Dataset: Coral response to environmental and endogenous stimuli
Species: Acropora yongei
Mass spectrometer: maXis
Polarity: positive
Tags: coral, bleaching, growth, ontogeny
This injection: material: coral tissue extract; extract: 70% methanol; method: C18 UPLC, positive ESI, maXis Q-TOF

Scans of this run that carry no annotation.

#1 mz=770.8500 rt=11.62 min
MZ          height (%)
-----------------------
158.9637    20
193.1915    12
226.9514    100
227.9550    14
258.9124    11
294.9396    38
298.9750    12
362.9240    73
364.9548    12
430.9098    42
434.8974    14
439.1535    13
634.8649    12
639.1846    12

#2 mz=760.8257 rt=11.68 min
MZ          height (%)
-----------------------
107.9657    20
158.9622    52
200.9523    38
216.9191    46
226.9497    100
281.9507    19
324.8885    20
336.9329    36
352.8961    38
354.8925    38
362.9221    57
422.8745    24
522.6000    20
755.7960    19

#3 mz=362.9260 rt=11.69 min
MZ          height (%)
-----------------------
90.9745     35
123.0799    24
150.1259    22
158.9629    100
159.9650    25
180.1469    23
218.0379    24
226.9535    21
230.0625    16
232.0512    48
242.0520    31
243.0578    25
287.2066    20
346.1436    15

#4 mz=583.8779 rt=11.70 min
MZ          height (%)
-----------------------
158.9625    30
175.0285    13
175.9513    13
176.0701    12
176.9320    13
201.0080    12
226.9490    100
243.9347    12
244.9759    14
251.1191    15
294.9371    24
367.1123    18
391.1970    12
447.2967    15

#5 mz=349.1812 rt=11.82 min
MZ          height (%)
-----------------------
137.1320    89
142.1148    100
179.1378    89
216.0434    58
231.1739    40
261.1797    77
347.2216    87

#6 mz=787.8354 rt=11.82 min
MZ          height (%)
-----------------------
135.0009    18
150.1274    18
158.9660    32
189.0494    18
200.9492    57
226.9553    100
243.9518    43
265.9636    20
311.9391    30
378.9213    38
420.8834    20
515.9088    20
598.8545    21
666.8322    21

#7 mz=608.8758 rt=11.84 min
MZ          height (%)
-----------------------
95.0826     7
134.9992    8
158.9648    9
200.9513    100
221.2039    7
270.9796    8
294.9408    8
336.9287    19
379.9417    11
385.1810    8
408.2321    8
427.0615    10
471.3016    7
605.4650    7

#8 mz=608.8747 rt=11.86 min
MZ          height (%)
-----------------------
129.9878    8
132.9867    8
179.0701    9
200.9537    100
226.9509    14
226.9737    9
250.1465    8
270.9726    8
292.9460    9
301.2056    10
336.9186    17
354.9306    8
362.9350    8
593.3360    8

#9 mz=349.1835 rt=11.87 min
MZ          height (%)
-----------------------
123.0450    21
150.1240    27
235.1289    12
252.0702    12
293.1436    7
349.1800    100

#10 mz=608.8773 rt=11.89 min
MZ          height (%)
-----------------------
135.0029    11
158.9629    17
199.0048    11
200.9516    100
201.9538    10
218.0946    12
226.9526    14
265.9631    12
268.9423    14
270.9797    11
334.8421    13
351.1913    11
605.4191    12
606.4086    11

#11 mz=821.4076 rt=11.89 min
MZ          height (%)
-----------------------
158.0909    12
158.9640    13
162.1249    12
184.0713    12
226.9512    25
242.9250    14
294.9397    14
312.9507    18
344.8761    17
410.3123    12
435.2795    12
685.4355    100
686.4384    61
687.4390    28

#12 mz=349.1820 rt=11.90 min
MZ          height (%)
-----------------------
126.1260    13
150.1265    12
200.0759    13
279.1138    13
292.1563    11
293.1368    12
304.1313    7
317.2535    16
345.8044    8
349.1831    100

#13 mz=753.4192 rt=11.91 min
MZ          height (%)
-----------------------
107.9614    20
158.9615    20
226.9481    27
243.9455    22
365.2363    19
566.8932    19
598.9094    20
685.4363    100
686.4443    52
687.4425    24
709.3822    23
710.3864    18
712.3750    20
750.3340    19

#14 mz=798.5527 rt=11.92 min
MZ          height (%)
-----------------------
96.0805     8
121.0885    11
135.0996    7
136.1109    100
158.9604    11
158.9779    9
226.9544    14
321.9534    8
323.0470    9
336.9248    9
358.1512    9
525.8300    8
571.8509    9
731.7092    9

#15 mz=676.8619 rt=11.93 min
MZ          height (%)
-----------------------
129.9887    12
135.0038    13
200.9515    100
201.9615    11
201.9898    13
226.9517    22
265.9544    12
268.9386    11
336.9258    56
349.1965    12
404.9128    18
510.5248    12
673.4974    15
674.5772    13

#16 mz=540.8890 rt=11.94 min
MZ          height (%)
-----------------------
50.9747     31
132.9689    18
158.9625    25
197.9727    15
200.9515    100
239.1291    16
242.9294    15
243.0876    14
282.2757    26
292.1303    17
298.9247    16
411.2174    15
414.2943    15
471.3760    16

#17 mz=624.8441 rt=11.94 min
MZ          height (%)
-----------------------
158.9710    18
173.0739    18
200.9535    50
216.9236    60
218.9221    27
226.9500    100
282.9515    17
294.9572    19
352.9087    19
353.9317    18
354.9041    22
367.0808    20
491.4385    18
570.3691    16

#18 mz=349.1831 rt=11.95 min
MZ          height (%)
-----------------------
111.1131    13
115.0727    10
164.1539    13
177.1213    14
193.0871    12
216.0516    10
221.0590    10
232.0637    11
232.9529    9
233.2233    12
261.1694    12
305.1534    9
347.1724    9
349.1848    100

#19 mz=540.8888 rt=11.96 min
MZ          height (%)
-----------------------
132.9871    11
134.9992    13
158.9660    16
158.9910    10
200.9526    100
203.2304    10
226.9510    11
237.0929    10
242.9355    10
255.1134    16
265.9737    13
300.3058    12
336.9372    12
539.2647    10

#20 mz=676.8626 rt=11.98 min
MZ          height (%)
-----------------------
135.0069    13
198.9821    11
200.9508    100
226.9515    24
265.9595    11
310.9257    13
336.9248    34
337.9259    12
404.9128    18
447.8977    11
472.9037    12
609.3812    12
635.8022    11
673.5228    12

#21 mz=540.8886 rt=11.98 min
MZ          height (%)
-----------------------
132.9870    9
197.9783    14
200.9512    100
203.0650    10
223.1340    10
226.9450    12
258.3232    9
270.9811    9
282.2794    11
294.9382    11
395.2311    10
404.9237    10
427.3146    11
496.4294    13

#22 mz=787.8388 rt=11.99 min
MZ          height (%)
-----------------------
158.9638    28
200.9559    24
226.9490    100
244.9672    18
294.9404    28
303.2222    22
310.9351    23
311.9336    20
378.9166    32
379.9214    32
446.8913    36
474.9617    21
523.6000    23
533.3445    21

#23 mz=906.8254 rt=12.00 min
MZ          height (%)
-----------------------
158.9656    42
187.0339    25
226.9514    100
362.9226    77
363.9273    48
412.2166    18
420.8861    23
427.8372    17
430.9148    74
431.9109    18
498.9030    53
566.8776    20
634.8830    18
880.8160    17

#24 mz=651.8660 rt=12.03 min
MZ          height (%)
-----------------------
216.9320    17
226.9512    100
243.9421    33
244.9739    13
245.0798    12
245.9342    14
252.8830    13
270.9849    14
310.9237    13
312.0150    12
362.8443    12
363.9330    12
421.9146    18
430.9309    14

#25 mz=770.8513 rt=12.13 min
MZ          height (%)
-----------------------
120.1023    7
150.1214    8
216.9215    8
226.9506    100
294.9417    26
335.1877    8
362.9275    57
365.2853    7
430.9122    24
431.9116    13
498.8968    9
520.1721    9
525.8567    8
695.5073    8

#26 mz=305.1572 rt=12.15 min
MZ          height (%)
-----------------------
150.1243    15
173.1049    12
212.2391    18
223.8488    23
247.1094    22
305.1584    100

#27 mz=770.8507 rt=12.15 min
MZ          height (%)
-----------------------
206.0200    8
226.9511    100
227.9526    11
228.9637    8
273.0301    9
292.9908    8
294.9395    34
295.9448    8
296.9526    7
336.9198    12
362.9253    56
363.9291    11
430.9146    16
498.9054    10

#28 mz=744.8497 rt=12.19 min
MZ          height (%)
-----------------------
158.9644    26
200.9538    100
226.9530    40
243.9411    12
265.9593    14
268.9416    17
294.9391    12
336.9261    50
351.0614    12
374.8803    13
404.9197    38
472.9292    19
520.7639    13
540.8872    13

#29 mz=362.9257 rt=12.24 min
MZ          height (%)
-----------------------
122.9786    16
132.9865    18
158.9658    100
179.1432    20
202.9940    19
226.9506    36
230.0592    19
232.0764    15
240.0569    43
242.0542    23
249.1305    17
253.0756    19
325.3577    18
361.2077    22

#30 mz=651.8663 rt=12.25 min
MZ          height (%)
-----------------------
107.9654    17
145.0013    16
174.9552    17
216.9220    21
226.9511    100
227.9579    14
242.9436    19
243.9370    38
244.9777    18
252.9617    13
294.9382    15
310.9242    17
380.9492    14
649.8746    15

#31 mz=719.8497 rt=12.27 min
MZ          height (%)
-----------------------
158.9659    32
200.9543    25
209.0820    16
216.9151    18
226.9540    100
227.9526    16
228.9603    16
243.0995    21
243.9396    19
244.9754    18
311.9362    31
361.3111    18
378.9163    27
432.9334    18

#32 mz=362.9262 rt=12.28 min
MZ          height (%)
-----------------------
90.9744     56
123.0807    38
137.0919    36
151.1331    44
158.9659    100
211.1505    40
226.9471    36
230.0618    55
232.0593    53
233.0546    41
234.0566    32
240.0577    36
241.0599    36
361.1902    35

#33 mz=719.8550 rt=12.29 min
MZ          height (%)
-----------------------
216.9152    13
226.9528    100
243.9328    22
287.0938    14
303.2234    13
354.8866    14
378.9191    34
392.9531    21
393.3042    17
421.0901    14
430.9184    18
515.8665    14
544.8707    19
655.5106    13

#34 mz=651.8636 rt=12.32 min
MZ          height (%)
-----------------------
123.0429    16
158.9640    25
200.9491    27
216.9316    15
218.9331    12
226.9513    100
243.9393    42
244.9708    16
294.9434    13
296.9999    14
298.2874    12
310.9288    26
411.2322    13
436.8964    13

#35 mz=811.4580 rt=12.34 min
MZ          height (%)
-----------------------
135.1049    25
150.1264    100
150.1534    18
158.9658    26
200.9519    21
226.9507    33
336.9247    77
362.9218    15
404.9207    36
406.9535    19
498.8989    17
516.8967    18
676.8702    20
811.4653    57

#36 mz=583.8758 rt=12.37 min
MZ          height (%)
-----------------------
158.9637    26
226.9505    34
242.9257    13
243.0249    13
243.9393    100
285.2956    15
312.0012    13
330.9319    16
362.9230    36
381.2844    14
430.9176    20
482.2992    17
515.1835    21
582.3165    15

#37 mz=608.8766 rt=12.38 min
MZ          height (%)
-----------------------
129.9862    6
158.9673    13
200.8625    8
200.9513    100
200.9979    7
226.9544    17
237.1386    8
251.1616    7
312.0577    8
336.9311    11
404.9292    7
447.3499    7
515.8979    6
606.5863    7

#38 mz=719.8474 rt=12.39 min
MZ          height (%)
-----------------------
107.9722    16
226.9517    100
243.9426    41
294.9392    25
300.0262    20
310.9222    15
311.9224    41
336.9194    23
393.2883    16
404.9166    14
457.4026    16
459.4053    14
494.5617    15
532.8502    15

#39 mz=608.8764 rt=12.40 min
MZ          height (%)
-----------------------
126.9480    10
135.0037    11
158.9687    8
165.1575    12
200.9516    100
226.9527    12
236.0920    12
265.1500    10
267.0036    9
268.1039    8
270.9756    14
321.1372    9
336.9305    24
349.2224    12

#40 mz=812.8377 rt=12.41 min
MZ          height (%)
-----------------------
150.1272    100
151.1292    28
158.9664    13
200.9548    16
226.9506    60
294.9412    34
362.9237    13
404.9185    15
430.9109    13
472.9043    42
473.9121    18
540.8898    39
608.9017    14
676.8577    21

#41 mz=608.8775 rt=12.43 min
MZ          height (%)
-----------------------
158.9633    12
200.9517    70
226.9507    42
250.1630    11
268.9399    18
270.9798    12
271.9910    13
281.0029    15
336.9245    100
337.9304    22
362.9231    12
404.9155    33
540.8879    12
583.0573    12

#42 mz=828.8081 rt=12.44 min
MZ          height (%)
-----------------------
158.9637    36
216.9253    22
226.9532    100
274.8981    20
284.9545    20
294.9415    21
336.9206    17
352.8865    30
362.9301    38
420.8815    32
422.8850    41
430.9178    24
489.8907    30
557.8665    18

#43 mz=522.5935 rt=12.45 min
MZ          height (%)
-----------------------
167.1436    4
179.1060    4
200.9538    4
216.9280    4
221.1457    4
235.1246    3
247.9185    3
270.3207    4
311.2864    4
317.1388    4
325.1703    3
441.1567    4
457.2433    4
522.5997    100

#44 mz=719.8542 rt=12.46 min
MZ          height (%)
-----------------------
158.9612    14
175.9617    17
200.9559    19
226.9554    100
227.9659    14
242.9299    18
243.9431    53
294.9374    14
362.9254    22
363.2221    16
378.9509    15
446.8893    21
447.8970    16
521.3983    14

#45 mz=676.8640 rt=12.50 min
MZ          height (%)
-----------------------
200.9495    75
219.1093    15
223.1340    20
226.9463    33
265.9589    25
270.9686    15
294.9382    18
336.9243    100
402.9358    16
404.9117    32
472.8993    22
474.9399    18
582.8672    16
583.8632    15

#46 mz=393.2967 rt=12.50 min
MZ          height (%)
-----------------------
131.0133    71
135.0045    96
158.9601    88
174.1218    89
223.0864    54
227.0183    100
262.1596    29
323.2503    82
375.2298    95
391.1546    64

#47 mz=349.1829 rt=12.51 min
MZ          height (%)
-----------------------
156.0156    11
164.1397    11
177.0966    14
179.1444    9
216.0125    12
216.0417    10
230.0567    10
256.2642    10
281.7127    8
287.1465    9
290.2134    16
309.0965    9
347.1744    14
349.1837    100

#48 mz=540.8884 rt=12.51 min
MZ          height (%)
-----------------------
106.9545    13
135.0013    16
158.9628    11
200.0784    14
200.9510    100
200.9802    13
201.9547    11
216.9260    13
226.9494    16
243.9415    18
270.3099    16
295.1475    15
435.1086    15
538.6107    15

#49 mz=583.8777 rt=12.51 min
MZ          height (%)
-----------------------
158.9625    41
174.9315    17
192.9452    14
198.1268    14
200.9461    14
218.9238    18
226.9534    100
227.9564    18
242.9267    31
243.0646    18
243.9397    24
250.9431    15
340.9290    18
378.9127    16

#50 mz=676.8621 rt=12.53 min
MZ          height (%)
-----------------------
129.9891    11
130.9926    12
135.0044    10
158.9646    12
200.9511    100
201.9574    13
226.9500    26
268.9324    9
270.9670    13
336.9274    39
340.0396    10
352.8781    9
362.9275    15
377.9676    9

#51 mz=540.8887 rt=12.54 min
MZ          height (%)
-----------------------
129.9992    16
158.9670    12
159.9626    12
175.0340    12
186.9902    13
193.0860    12
198.9369    12
198.9622    15
200.9520    100
226.8802    14
226.9451    24
254.2798    16
463.7899    11
537.6287    13

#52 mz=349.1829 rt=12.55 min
MZ          height (%)
-----------------------
139.0741    13
150.1258    12
228.0294    15
230.0594    11
232.0560    12
261.1321    12
275.1206    16
291.1560    9
345.6661    12
347.1664    13
347.1969    11
347.2292    16
349.1794    100

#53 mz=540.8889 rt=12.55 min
MZ          height (%)
-----------------------
108.0561    10
132.9885    9
135.0036    21
150.1283    9
158.9622    24
200.9501    100
212.0611    10
222.9017    9
226.9497    18
270.9804    8
294.9375    12
424.1722    11
537.6089    8
538.6243    11

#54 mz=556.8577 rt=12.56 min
MZ          height (%)
-----------------------
158.9633    82
200.9507    41
216.9244    81
218.9159    15
226.9515    100
271.2754    15
310.0202    15
311.1846    15
327.0462    17
362.9147    15
471.1731    15
502.8829    18
554.3625    28
554.8725    16

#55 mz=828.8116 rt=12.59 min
MZ          height (%)
-----------------------
158.9666    22
200.9467    26
216.9192    23
218.9253    29
226.9511    100
228.9572    15
270.9684    15
294.9406    21
336.9322    28
362.9285    23
404.9189    16
420.8828    29
472.8875    28
488.8791    29

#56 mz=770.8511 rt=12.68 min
MZ          height (%)
-----------------------
132.9874    7
158.9638    13
200.9562    6
226.9516    100
228.9611    7
244.9657    6
294.9395    15
295.9356    7
362.9299    34
363.9296    10
381.0489    6
401.2425    6
430.9201    27
431.9374    6

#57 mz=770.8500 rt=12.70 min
MZ          height (%)
-----------------------
158.9619    21
226.9520    100
227.9469    9
228.9516    9
294.9410    22
346.9537    9
362.9264    98
378.9167    10
395.3081    8
430.9163    28
434.8990    11
498.9106    8
505.8632    8
768.4724    15

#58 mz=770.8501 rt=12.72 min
MZ          height (%)
-----------------------
158.9647    11
182.0172    5
226.9518    100
240.1236    5
294.9381    21
362.9274    28
430.9123    14
431.9379    6
498.9091    6
553.4186    6
564.8868    6
566.8987    6
703.8635    6
729.4833    9

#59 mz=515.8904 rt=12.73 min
MZ          height (%)
-----------------------
120.9920    19
158.9612    29
174.9426    14
200.9498    13
216.9209    17
226.9515    100
242.9302    20
243.9396    56
249.1721    18
308.9786    14
311.0175    16
381.2961    17
387.3277    21
513.1260    15

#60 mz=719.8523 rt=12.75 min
MZ          height (%)
-----------------------
200.9504    23
216.9251    18
226.9508    100
242.9289    44
243.9426    44
292.9601    19
294.9342    21
310.9329    34
311.1161    23
311.9310    36
378.9201    20
379.9023    19
430.9096    27
447.9014    28
